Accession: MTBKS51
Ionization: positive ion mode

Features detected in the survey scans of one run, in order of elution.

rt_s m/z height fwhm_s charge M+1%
56 247.046 3.7e1 4 - -
56 348.064 1.2e2 3 - -
56 495.003 1.1e2 4 - -
56 141.019 1.0e2 3 - -
56 163.060 9.0e1 4 - -
56 249.035 6.7e1 3 - -
56 129.018 5.9e1 3 - -
56 189.040 5.7e1 4 - -
56 115.038 5.6e1 9 - -
56 106.051 4.6e1 6 - -
56 139.050 4.5e1 3 - -
56 683.120 4.1e1 3 - -
56 143.035 3.7e1 5 - -
56 197.052 3.2e1 2 - -
57 499.936 6.2e1 3 - -
57 397.039 4.8e1 5 - -
57 275.991 3.1e1 2 - -
57 230.990 8.0e1 12 - -
57 162.075 3.7e1 5 - -
58 174.889 4.6e1 5 - -
60 277.025 1.1e2 7 - -
60 437.939 6.4e1 11 - -
60 778.037 5.7e1 6 - -
62 332.985 6.9e1 4 - -
62 756.052 6.4e1 7 - -
62 397.987 4.3e1 14 - -
62 189.037 3.6e1 9 - -
64 436.953 3.1e1 5 - -
65 141.960 8.5e1 9 - -
65 319.042 4.9e1 8 - -
66 333.997 1.0e2 6 1 34
66 177.040 3.2e1 4 - -
67 141.020 3.3e1 9 - -
69 280.084 8.8e1 7 - -
70 320.036 5.1e1 7 - -
70 705.056 1.1e2 8 1 33
70 335.998 3.9e1 5 - -
71 340.073 4.4e1 6 - -
71 677.050 4.0e1 14 - -
71 360.037 3.3e1 11 - -
72 179.049 9.6e1 10 - -
72 435.948 8.7e1 3 - -
72 677.060 3.9e1 5 - -
73 141.018 6.2e1 6 - -
73 319.034 4.1e1 4 - -
73 360.031 3.9e1 3 - -
73 131.034 3.2e1 6 - -
73 177.037 7.2e1 5 - -
73 589.973 3.4e1 5 - -
74 304.040 6.2e1 10 - -
74 320.031 4.8e1 6 - -
75 435.941 7.1e1 6 - -
75 413.950 5.9e1 12 - -
76 158.960 4.4e1 10 - -
76 340.070 3.1e1 5 - -
78 356.149 4.6e1 2 - -
78 348.063 1.0e2 2 - -
78 162.075 4.2e1 4 - -
78 219.095 3.9e1 3 - -
79 277.026 6.9e1 4 - -
79 115.039 4.6e1 4 - -
79 360.039 4.3e1 11 - -
79 205.030 3.4e1 4 - -
80 139.050 1.1e2 5 1 11
80 280.080 9.7e1 16 1 14
80 124.039 3.9e1 3 - -
80 663.058 3.6e1 6 - -
80 503.979 3.6e1 3 - -
81 113.965 5.8e1 35 - -
81 320.032 3.5e1 4 - -
82 263.009 3.0e1 6 - -
82 304.040 6.7e1 9 - -
83 277.028 5.5e1 9 - -
84 128.952 3.2e1 14 - -
85 346.036 3.7e1 3 - -
86 816.146 4.8e1 4 1 34
86 707.058 4.8e1 8 - -
86 104.053 4.2e1 6 - -
87 133.033 1.2e2 7 - -
87 340.074 1.0e2 7 - -
87 721.025 5.4e1 5 1 45
87 233.056 1.3e2 7 - -
87 308.514 7.6e1 4 - -
87 346.042 3.5e1 5 - -
88 615.150 5.5e1 5 - -
88 311.094 4.9e1 8 - -
88 308.593 4.8e1 5 - -
88 478.016 3.2e1 8 - -
88 1080.044 5.1e1 5 1 56
89 162.022 8.8e1 8 - -
89 1079.031 3.5e1 8 - -
90 428.023 3.2e1 4 - -
92 1023.117 5.2e1 6 - -
92 810.922 3.3e1 4 - -
92 362.965 3.3e1 10 - -
93 304.038 9.3e1 17 - -
93 334.997 4.7e1 9 - -
94 145.051 3.2e1 8 - -
94 454.976 4.8e1 8 - -
94 625.978 3.8e1 8 - -
94 335.997 3.2e1 14 - -
95 412.946 4.1e1 13 - -
95 1102.032 4.7e1 8 - -
96 1052.027 1.1e2 7 - -
96 575.997 9.5e1 8 1 33
96 719.045 6.6e1 6 1 29
96 679.046 3.7e1 8 - -
96 693.012 1.3e2 9 1 43
96 413.955 9.2e1 8 - -
96 567.036 4.0e1 5 - -
96 451.018 3.7e1 5 - -
97 415.957 4.2e1 7 - -
97 302.063 3.9e1 9 - -
97 810.933 3.6e1 8 - -
97 757.007 3.3e1 6 - -
97 1053.040 5.8e1 7 1 105
97 678.056 3.8e1 10 - -
97 665.059 3.4e1 6 - -
98 450.006 4.9e1 8 - -
98 789.993 4.2e1 11 - -
98 1022.088 3.1e1 7 - -
98 663.053 1.0e2 9 - -
101 326.964 3.3e1 5 - -
102 211.962 5.5e1 6 - -
102 211.965 6.1e1 6 - -
102 256.960 4.0e1 5 - -
103 256.122 3.6e1 4 - -
105 121.040 3.2e1 6 - -
108 145.930 3.5e1 11 - -
109 186.958 3.5e1 8 - -
110 322.100 5.3e1 5 - -
110 309.021 5.0e1 4 - -
111 470.097 4.9e1 2 - -
112 346.052 3.2e1 4 - -
112 482.089 4.1e1 5 - -
112 538.104 3.6e1 5 - -
112 101.021 3.4e1 5 - -
112 485.105 3.3e1 4 1 39
113 308.078 1.2e2 4 - -
113 355.067 6.2e1 3 - -
113 130.048 5.3e1 3 - -
113 241.154 5.3e1 4 - -
113 147.043 3.5e1 3 - -
113 298.560 3.1e1 4 - -
113 136.076 8.5e1 5 - -
113 183.086 3.6e1 3 - -
113 123.045 3.3e1 5 - -
114 166.070 6.6e1 3 - -
114 102.013 3.3e1 22 - -
115 328.121 3.9e1 4 - -
117 414.154 6.9e1 3 - -
120 138.090 6.0e1 4 - -
120 186.958 4.2e1 9 - -
120 473.199 9.9e1 3 1 28
120 241.153 3.7e1 2 - -
121 412.153 6.0e1 2 - -
122 164.074 1.2e2 3 - -
122 180.069 4.5e1 4 - -
122 116.070 7.9e1 3 - -
122 148.054 5.2e1 4 - -
122 149.046 3.7e1 3 - -
123 133.107 4.4e1 3 - -
124 241.152 3.4e1 7 - -
124 102.128 6.8e1 3 - -
131 286.088 5.7e1 3 - -
134 132.050 7.5e1 4 - -
134 348.015 3.6e1 5 - -
137 323.061 3.6e1 4 - -
142 146.060 1.2e2 3 - -
142 186.956 6.9e1 43 - -
145 211.079 1.1e2 2 - -
146 322.107 4.1e1 4 - -
147 125.024 5.9e1 3 - -
147 138.054 4.9e1 3 - -
147 143.036 3.6e1 5 - -
148 247.128 4.5e1 4 - -
148 130.007 4.1e1 3 - -
149 111.022 3.2e1 9 - -
150 130.009 4.2e1 45 - -
150 111.019 3.2e1 5 - -
151 327.041 5.0e1 3 - -
151 334.146 3.1e1 3 - -
151 127.040 8.3e1 3 - -
151 385.096 4.1e1 5 - -
151 109.027 3.8e1 3 - -
151 223.054 3.7e1 4 - -
152 461.953 1.0e2 4 - -
152 380.995 9.8e1 4 1 27
152 328.081 8.2e1 3 - -
152 431.989 8.2e1 3 - -
152 118.032 6.4e1 3 - -
153 454.157 1.2e2 2 - -
153 102.015 3.1e1 5 - -
154 121.085 1.1e2 4 - -
154 131.049 5.4e1 3 - -
154 103.056 3.7e1 2 - -
158 158.081 1.1e2 5 1 12
158 358.081 7.0e1 6 - -
158 365.180 4.5e1 4 - -
158 384.106 7.5e1 2 - -
158 130.008 4.7e1 6 - -
159 195.123 8.5e1 3 - -
159 162.054 5.2e1 2 - -
162 220.116 1.3e2 3 - -
164 282.976 6.5e1 4 - -
169 400.137 1.1e2 3 1 28
169 534.005 6.2e1 3 - -
169 283.076 6.2e1 2 - -
169 314.007 5.4e1 3 - -
169 188.110 1.3e2 3 - -
169 238.090 1.2e2 3 - -
171 355.109 5.7e1 3 - -
171 102.013 5.0e1 41 - -
173 319.126 5.0e1 3 - -
176 570.084 3.6e1 3 - -
177 102.016 4.0e1 13 - -
179 285.992 5.8e1 3 - -
181 261.129 4.4e1 3 - -
183 130.967 9.7e1 87 - -
184 186.959 5.5e1 5 - -
185 158.003 1.1e2 88 - -
187 186.956 6.2e1 14 - -
188 117.090 7.0e1 5 - -
188 349.101 5.5e1 4 - -
188 379.062 5.3e1 3 - -
189 363.096 4.3e1 3 - -
190 154.988 3.2e1 5 - -
194 209.092 3.4e1 3 - -
195 269.104 3.6e1 3 - -
195 130.009 5.6e1 15 - -
197 128.952 7.6e1 90 - -
199 393.061 8.3e1 4 - -
200 950.004 6.5e1 3 - -
200 371.106 6.2e1 4 - -
200 872.065 3.2e1 3 - -
200 185.121 7.6e1 2 - -
200 996.058 6.6e1 3 - -
200 368.100 6.5e1 3 - -
200 1041.117 6.2e1 3 - -
200 401.093 6.1e1 3 - -
200 239.043 5.7e1 5 - -
200 543.207 5.3e1 2 - -
200 1013.099 5.2e1 3 - -
200 916.108 5.2e1 2 1 49
200 532.053 4.7e1 4 - -
200 1043.106 4.2e1 3 - -
200 351.095 3.6e1 4 - -
200 1000.060 3.5e1 3 - -
200 306.030 3.4e1 3 - -
200 436.137 3.1e1 4 - -
201 204.123 5.8e1 3 - -
201 737.199 5.4e1 4 - -
201 449.054 5.2e1 3 1 48
201 189.049 4.8e1 3 - -
201 468.064 4.4e1 4 - -
201 234.102 3.5e1 5 - -
204 473.027 3.1e1 3 - -
204 442.008 8.3e1 4 - -
204 513.041 4.6e1 2 - -
204 891.119 3.1e1 2 - -
205 404.143 8.8e1 3 - -
205 353.999 5.8e1 3 - -
205 325.045 3.7e1 3 - -
205 440.025 8.7e1 2 - -
208 903.240 6.8e1 3 - -
209 310.145 3.3e1 3 - -
210 457.103 4.9e1 3 - -
212 369.109 7.7e1 8 - -
213 757.193 8.4e1 3 - -
214 102.014 5.2e1 48 - -
215 186.957 7.3e1 28 - -
217 278.168 7.5e1 3 - -
220 141.959 8.6e1 46 - -
220 128.951 6.2e1 23 - -
221 369.110 1.3e2 3 1 23
222 130.161 3.4e1 4 - -
223 207.065 6.5e1 4 - -
224 422.126 1.0e2 2 - -
224 648.048 5.4e1 3 - -
224 364.114 5.6e1 3 - -
225 1137.253 3.2e1 6 1 62
228 182.970 3.1e1 4 - -
229 174.969 6.7e1 5 - -
229 609.119 5.1e1 3 - -
229 175.039 1.3e2 3 - -
229 673.103 1.2e2 2 - -
229 800.676 1.2e2 2 - -
229 418.160 1.0e2 3 - -
229 207.417 9.8e1 2 - -
229 378.015 8.8e1 3 1 29
229 369.111 8.5e1 3 - -
229 414.075 8.2e1 3 - -
229 233.082 8.2e1 3 - -
229 811.177 8.1e1 3 - -
229 432.174 7.9e1 3 - -
229 405.154 7.2e1 4 - -
229 602.070 6.9e1 3 - -
229 207.479 6.0e1 2 - -
229 388.246 5.4e1 3 - -
229 531.152 4.8e1 2 - -
229 1060.210 4.5e1 2 - -
229 448.039 3.7e1 3 - -
229 774.214 3.7e1 2 - -
229 459.051 3.7e1 2 - -
229 668.097 3.5e1 3 - -
229 145.050 3.4e1 3 - -
229 371.218 3.3e1 4 - -
230 349.067 4.1e1 3 - -
231 383.116 7.0e1 2 - -
231 479.066 5.7e1 2 - -
231 269.056 4.9e1 4 - -
231 219.059 4.4e1 3 - -
232 595.146 1.0e2 6 - -
232 382.091 8.1e1 3 - -
232 403.110 5.5e1 3 - -
232 177.076 3.8e1 3 - -
232 531.979 3.4e1 3 - -
232 595.143 7.4e1 5 - -
232 431.101 4.5e1 4 - -
232 385.093 3.3e1 7 - -
233 428.172 4.3e1 2 - -
234 195.123 3.3e1 4 - -
234 355.172 1.2e2 4 - -
234 194.130 5.7e1 2 - -
234 175.117 3.2e1 3 - -
236 525.127 6.1e1 4 - -
237 386.114 8.4e1 3 - -
237 595.153 4.8e1 5 - -
237 796.216 4.5e1 3 - -
237 373.108 3.9e1 3 - -
238 208.069 1.3e2 3 - -
238 418.159 1.3e2 3 - -
238 411.076 1.1e2 4 1 28
238 224.066 1.1e2 3 - -
238 432.175 9.6e1 4 - -
238 665.087 7.8e1 3 - -
238 611.137 7.7e1 2 - -
238 790.247 6.9e1 2 - -
238 635.138 5.1e1 2 - -
238 338.006 4.6e1 3 - -
238 175.038 3.9e1 3 - -
238 320.016 3.8e1 3 - -
238 433.102 8.1e1 3 - -
239 341.130 4.9e1 4 - -
239 700.253 3.8e1 3 - -
240 1257.305 7.7e1 4 1 52
240 189.126 4.7e1 4 - -
240 135.117 3.3e1 2 - -
241 387.190 9.8e1 3 - -
241 225.147 7.3e1 2 - -
241 441.106 6.7e1 3 - -
241 191.033 6.0e1 3 - -
241 149.095 5.6e1 3 - -
241 163.112 4.3e1 3 - -
241 538.191 3.5e1 6 - -
243 787.197 7.3e1 3 - -
243 379.089 6.1e1 3 - -
244 492.137 5.6e1 3 - -
244 154.988 4.6e1 13 - -
244 503.175 4.1e1 4 - -
245 758.190 3.4e1 4 - -
247 595.141 8.0e1 5 - -
248 595.153 8.9e1 3 - -
248 699.108 4.2e1 4 - -
250 698.606 4.7e1 4 1 48
250 200.091 3.2e1 3 - -
250 193.047 4.3e1 5 - -
251 325.049 3.6e1 4 - -
251 335.157 4.4e1 3 1 23
254 102.015 4.5e1 7 - -
255 648.056 3.7e1 3 - -
255 162.054 8.8e1 2 - -
255 231.050 4.9e1 3 - -
256 376.040 4.8e1 4 - -
256 700.149 3.2e1 2 - -
256 127.040 7.5e1 3 - -
256 417.055 5.8e1 5 - -
256 361.077 4.2e1 3 - -
256 143.041 3.1e1 13 - -
258 449.097 5.8e1 4 - -
258 154.991 3.1e1 8 - -
260 235.620 1.2e2 2 - -
260 237.192 8.3e1 3 - -
261 741.197 1.2e2 5 1 41
262 575.160 1.1e2 5 - -
262 510.147 1.1e2 3 - -
262 207.141 3.2e1 6 - -
263 315.130 3.9e1 2 - -
264 443.284 1.3e2 4 1 33
266 535.985 1.1e2 4 - -
266 534.981 4.4e1 4 - -
266 455.022 1.1e2 3 - -
266 118.032 1.1e2 3 - -
266 421.002 6.9e1 4 - -
266 205.042 5.5e1 3 - -
266 452.024 4.8e1 2 - -
267 402.118 1.0e2 3 - -
267 479.068 3.2e1 4 - -
267 799.311 1.2e2 4 - -
267 130.064 9.0e1 4 1 18
